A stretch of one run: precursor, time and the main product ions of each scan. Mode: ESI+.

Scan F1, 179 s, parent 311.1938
70.0654 [100.0]  71.0688 [4.5]  81.0700 [4.0]  86.0965 [3.1]  168.1382 [49.3]  169.1418 [4.9]  196.1331 [31.2]  197.1365 [4.5]

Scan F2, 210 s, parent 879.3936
72.0810 [6.6]  145.0284 [24.1]  177.0546 [100.0]  178.0579 [9.4]  248.1286 [6.1]  291.0642 [6.9]  323.0909 [27.1]  324.0947 [5.3]  411.1905 [6.1]  439.1861 [16.5]

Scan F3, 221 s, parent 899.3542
108.0420 [10.5]  173.0571 [19.3]  244.0942 [34.4]  258.1095 [54.2]  259.1139 [8.7]  274.1042 [12.6]  289.1513 [26.9]  451.1838 [19.8]  465.1992 [100.0]  466.2025 [21.6]

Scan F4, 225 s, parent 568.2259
393.2097 [37.3]  411.2203 [69.6]  412.2241 [16.1]  429.2310 [53.0]  430.2342 [15.1]  447.2413 [37.9]  509.1884 [20.1]  527.1980 [100.0]  528.2015 [28.1]  545.2098 [16.7]

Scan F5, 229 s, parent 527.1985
70.0653 [3.8]  315.0487 [8.2]  316.0559 [4.3]  331.0807 [100.0]  332.0841 [20.7]  393.2081 [4.4]  411.2198 [12.2]  429.2313 [7.9]  447.2418 [5.7]  473.3022 [3.9]

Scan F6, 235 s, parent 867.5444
72.0811 [20.7]  181.0500 [4.7]  245.1896 [5.9]  273.1846 [6.6]  290.2113 [7.6]  344.2586 [21.6]  361.2849 [68.5]  362.2894 [12.3]  379.2955 [100.0]  380.2991 [22.5]

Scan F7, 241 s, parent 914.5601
213.1636 [4.4]  319.2419 [3.1]  337.2523 [5.6]  355.2631 [100.0]  356.2664 [23.2]  373.2737 [95.7]  374.2770 [23.3]  391.2838 [5.4]  408.3115 [14.2]

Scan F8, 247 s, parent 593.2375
86.0967 [8.6]  177.0551 [12.5]  205.0471 [100.0]  206.0514 [11.0]  301.1058 [33.4]  302.1098 [4.1]  329.1028 [8.9]  397.0941 [4.5]  399.1443 [7.6]  593.2358 [52.1]

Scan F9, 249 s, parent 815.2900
86.0964 [5.5]  159.0417 [44.8]  189.0526 [3.3]  201.0525 [5.5]  203.0674 [7.5]  439.1363 [100.0]  440.1400 [25.6]  453.1529 [22.9]  467.1656 [8.2]  815.2856 [8.6]

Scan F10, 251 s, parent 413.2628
118.0862 [100.0]  272.0650 [4.2]  413.2653 [28.9]

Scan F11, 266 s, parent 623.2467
70.0655 [11.0]  205.0472 [100.0]  206.0507 [10.0]  216.0759 [64.4]  218.0552 [12.4]  229.0829 [10.9]  249.0736 [27.6]  399.1422 [21.0]  413.1580 [26.0]  623.2468 [67.4]

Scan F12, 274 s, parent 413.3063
81.0700 [46.6]  85.0285 [65.2]  95.0854 [54.5]  97.1014 [35.5]  109.1015 [40.6]  145.1013 [44.8]  159.1172 [47.5]  271.2289 [39.8]  395.2937 [100.0]  396.2950 [39.7]

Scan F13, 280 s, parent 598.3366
162.0551 [100.0]  163.0586 [8.6]  190.0499 [38.0]  191.0532 [4.4]  208.0606 [78.9]  209.0641 [7.3]

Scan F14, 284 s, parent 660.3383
110.0452 [26.8]  206.0897 [6.1]  207.0982 [11.6]  239.0875 [15.1]  251.1116 [11.4]  293.1216 [46.8]  340.0938 [6.6]  422.1659 [13.3]  456.1539 [16.4]  660.3373 [100.0]

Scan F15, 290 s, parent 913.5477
437.1936 [38.2]  438.1976 [12.5]  499.3401 [100.0]  500.3435 [26.3]

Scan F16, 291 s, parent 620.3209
98.9843 [7.6]  109.0285 [4.6]  140.0682 [3.6]  207.0051 [3.8]  230.0426 [100.0]  231.0465 [10.5]  413.2669 [17.3]  414.2714 [5.2]  620.3193 [24.0]

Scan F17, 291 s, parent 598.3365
162.0551 [100.0]  163.0586 [7.1]  190.0499 [44.0]  191.0533 [3.4]  192.0654 [3.1]  208.0605 [97.8]  209.0640 [9.0]  355.2635 [24.7]  356.2670 [6.6]

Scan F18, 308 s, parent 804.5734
57.0341 [4.0]  59.0496 [98.0]  103.0753 [16.7]  115.0753 [3.5]  117.0909 [11.9]  131.0703 [100.0]  132.0736 [5.5]  175.1328 [4.6]  189.1121 [5.7]  447.3495 [4.1]

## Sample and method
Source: Mus musculus
Instrument: Q Exactive
Sample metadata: method: C18 UHPLC, Q Exactive, positive mode; material: feces; strain: C57BL/6N
Dataset: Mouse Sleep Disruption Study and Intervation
